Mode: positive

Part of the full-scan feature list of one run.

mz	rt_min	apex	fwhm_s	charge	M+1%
692.691	17.30	6.9e1	4	-	-
579.560	17.30	6.9e1	5	-	-
577.542	17.30	6.3e1	5	-	-
714.669	17.30	5.7e1	15	-	-
1042.786	17.30	1.9e1	4	-	-
530.822	17.30	1.8e1	5	-	-
510.503	17.31	6.3e1	5	-	-
539.513	17.31	5.4e1	5	-	-
597.598	17.31	5.1e1	7	-	-
537.512	17.31	4.9e1	4	-	-
681.695	17.31	3.3e1	5	-	-
673.888	17.31	2.7e1	4	-	-
491.428	17.31	2.3e1	4	-	-
103.957	17.31	2.3e1	11	-	-
462.845	17.31	1.6e1	6	-	-
265.963	17.32	7.5e1	4	-	-
768.730	17.32	2.9e1	4	-	-
393.299	17.32	2.8e1	2	-	-
341.260	17.32	2.1e1	8	-	-
812.787	17.32	1.8e1	11	-	-
692.680	17.33	7.2e1	3	-	-
671.617	17.33	5.6e1	23	-	-
770.823	17.33	5.3e1	7	-	-
683.604	17.33	5.1e1	4	-	-
542.563	17.33	4.5e1	4	-	-
468.453	17.33	2.7e1	5	-	-
569.567	17.34	4.7e1	5	-	-
641.570	17.34	4.6e1	6	-	-
555.560	17.34	4.4e1	4	-	-
584.605	17.34	4.3e1	6	-	-
525.509	17.34	4.2e1	3	-	-
478.437	17.34	2.4e1	3	-	-
512.507	17.34	6.1e1	19	-	-
551.531	17.34	6.0e1	7	-	-
665.662	17.34	5.6e1	5	-	-
629.572	17.34	5.1e1	5	-	-
573.504	17.34	4.4e1	7	-	-
186.144	17.34	2.8e1	6	-	-
504.461	17.34	2.4e1	4	-	-
513.521	17.34	2.4e1	6	-	-
500.502	17.34	2.3e1	4	-	-
819.784	17.34	1.9e1	3	-	-
449.369	17.34	1.9e1	5	-	-
651.637	17.35	7.1e1	7	-	-
613.539	17.35	4.6e1	11	-	-
484.484	17.35	2.6e1	4	-	-
614.559	17.36	6.9e1	5	-	-
732.724	17.36	5.6e1	7	-	-
703.674	17.36	5.1e1	7	-	-
533.480	17.36	3.8e1	6	-	-
393.288	17.36	3.2e1	7	-	-
877.831	17.36	2.4e1	3	-	-
752.721	17.36	2.1e1	2	-	-
826.824	17.36	1.4e1	3	-	-
700.662	17.37	6.0e1	6	-	-
587.519	17.37	5.3e1	7	-	-
615.541	17.37	5.3e1	5	-	-
697.620	17.37	4.1e1	5	-	-
487.360	17.37	3.9e1	10	-	-
575.402	17.37	3.7e1	6	-	-
497.476	17.37	2.2e1	3	-	-
414.265	17.37	1.5e1	5	-	-
657.589	17.38	5.7e1	8	-	-
520.480	17.38	5.5e1	9	-	-
547.492	17.38	3.8e1	7	-	-
906.808	17.38	3.7e1	4	-	-
684.184	17.38	3.2e1	3	-	-
468.443	17.38	3.2e1	9	-	-
357.265	17.38	1.6e1	8	-	-
612.543	17.39	6.2e1	9	-	-
546.486	17.39	5.7e1	10	-	-
802.758	17.39	4.5e1	6	-	-
530.461	17.39	3.3e1	5	-	-
355.286	17.39	2.7e1	4	-	-
243.938	17.39	2.7e1	10	-	-
750.755	17.39	2.3e1	4	-	-
103.953	17.39	2.3e1	7	-	-
467.418	17.39	2.0e1	5	-	-
759.734	17.39	1.8e1	4	-	-
583.590	17.39	5.1e1	6	-	-
689.652	17.39	5.1e1	3	-	-
726.674	17.39	4.0e1	6	-	-
507.457	17.39	2.8e1	6	-	-
673.875	17.39	2.7e1	7	-	-
326.872	17.39	2.5e1	5	-	-
486.493	17.39	2.0e1	6	-	-
489.406	17.39	1.9e1	4	-	-
628.571	17.40	6.9e1	26	-	-
600.535	17.40	6.8e1	5	-	-
870.786	17.40	3.3e1	6	-	-
517.430	17.40	2.3e1	5	-	-
526.521	17.41	7.5e1	3	-	-
522.497	17.41	7.4e1	33	-	-
144.980	17.41	6.8e1	4	-	-
677.655	17.41	6.6e1	7	-	-
730.679	17.41	5.0e1	5	-	-
663.645	17.42	6.9e1	9	-	-
614.550	17.42	6.9e1	15	-	-
639.624	17.42	6.5e1	4	-	-
663.449	17.42	6.5e1	5	-	-
670.615	17.42	6.4e1	14	-	-
643.574	17.42	6.0e1	4	-	-
413.264	17.42	5.7e1	9	-	-
687.635	17.42	5.0e1	9	-	-
511.495	17.42	4.3e1	12	-	-
809.846	17.42	2.8e1	8	-	-
466.437	17.42	2.4e1	4	-	-
686.644	17.43	7.5e1	27	-	-
702.670	17.43	7.1e1	3	-	-
551.523	17.43	6.5e1	11	-	-
625.643	17.43	5.0e1	6	-	-
518.466	17.43	3.9e1	10	-	-
338.341	17.43	3.7e1	3	-	-
401.929	17.43	3.3e1	3	-	-
605.884	17.43	3.1e1	5	-	-
765.538	17.43	2.9e1	6	-	-
478.424	17.43	2.7e1	3	-	-
513.512	17.43	2.1e1	4	-	-
143.064	17.43	1.7e1	7	-	-
684.629	17.44	6.6e1	12	-	-
527.535	17.44	3.4e1	5	-	-
197.976	17.44	1.3e1	4	-	-
700.656	17.44	6.5e1	11	1	67
539.524	17.44	4.5e1	5	-	-
506.461	17.44	4.4e1	21	-	-
484.474	17.44	3.5e1	11	-	-
504.446	17.44	2.7e1	7	-	-
974.800	17.44	2.7e1	6	-	-
509.472	17.44	2.3e1	3	-	-
627.672	17.44	1.4e1	4	-	-
629.564	17.45	6.9e1	18	-	-
508.478	17.45	5.4e1	10	-	-
740.686	17.45	3.7e1	8	-	-
717.689	17.45	3.6e1	2	-	-
518.455	17.45	3.5e1	10	-	-
784.755	17.45	1.7e1	3	-	-
107.962	17.45	1.4e1	5	-	-
708.506	17.46	5.9e1	5	-	-
558.494	17.46	4.8e1	7	-	-
713.649	17.46	4.1e1	9	-	-
146.979	17.46	3.5e1	4	-	-
513.502	17.46	2.6e1	7	-	-
498.903	17.47	6.3e1	5	-	-
573.494	17.47	4.9e1	6	-	-
699.620	17.47	4.9e1	3	-	-
443.328	17.47	3.5e1	5	-	-
745.724	17.47	3.0e1	6	-	-
583.876	17.47	2.1e1	7	-	-
452.414	17.47	1.5e1	5	-	-
522.490	17.48	7.4e1	11	-	-
706.712	17.48	6.3e1	4	-	-
698.647	17.48	4.8e1	3	-	-
535.486	17.48	4.5e1	11	-	-
598.615	17.48	4.4e1	7	-	-
559.490	17.48	3.9e1	9	-	-
906.818	17.48	3.7e1	3	-	-
600.543	17.49	7.1e1	16	-	-
643.585	17.49	6.3e1	5	-	-
720.710	17.49	5.8e1	3	-	-
712.664	17.49	5.5e1	6	-	-
542.554	17.49	4.8e1	9	-	-
745.745	17.49	3.3e1	6	-	-
484.482	17.49	3.3e1	5	-	-
758.725	17.49	3.3e1	6	-	-
447.904	17.49	2.4e1	4	-	-
495.455	17.49	1.9e1	6	-	-
553.541	17.50	7.3e1	29	-	-
657.599	17.50	6.0e1	5	-	-
129.986	17.50	3.5e1	6	-	-
673.886	17.50	3.2e1	5	-	-
537.914	17.50	2.8e1	4	-	-
304.970	17.50	1.5e1	4	-	-
589.540	17.50	6.5e1	5	-	-
599.518	17.50	5.4e1	5	-	-
569.575	17.50	5.2e1	7	-	-
641.565	17.50	5.0e1	8	-	-
587.523	17.50	4.8e1	11	-	-
802.776	17.50	4.6e1	14	-	-
494.460	17.50	3.8e1	13	-	-
870.757	17.50	3.5e1	6	-	-
466.428	17.50	2.1e1	6	-	-
704.685	17.51	7.5e1	25	-	-
656.594	17.51	7.3e1	23	-	-
577.541	17.51	7.2e1	8	-	-
526.527	17.51	6.6e1	8	-	-
575.517	17.51	6.1e1	3	-	-
601.523	17.51	6.1e1	4	-	-
730.702	17.51	5.3e1	4	-	-
598.530	17.51	5.0e1	5	-	-
506.451	17.51	4.4e1	4	-	-
764.532	17.51	3.6e1	3	-	-
500.502	17.51	3.3e1	5	-	-
742.701	17.51	3.2e1	3	-	-
681.693	17.51	2.2e1	3	-	-
702.665	17.52	6.7e1	7	-	-
496.476	17.52	5.7e1	11	-	-
478.429	17.52	2.8e1	7	-	-
401.933	17.52	2.8e1	5	-	-
631.581	17.53	7.6e1	19	-	-
560.510	17.53	7.5e1	30	-	-
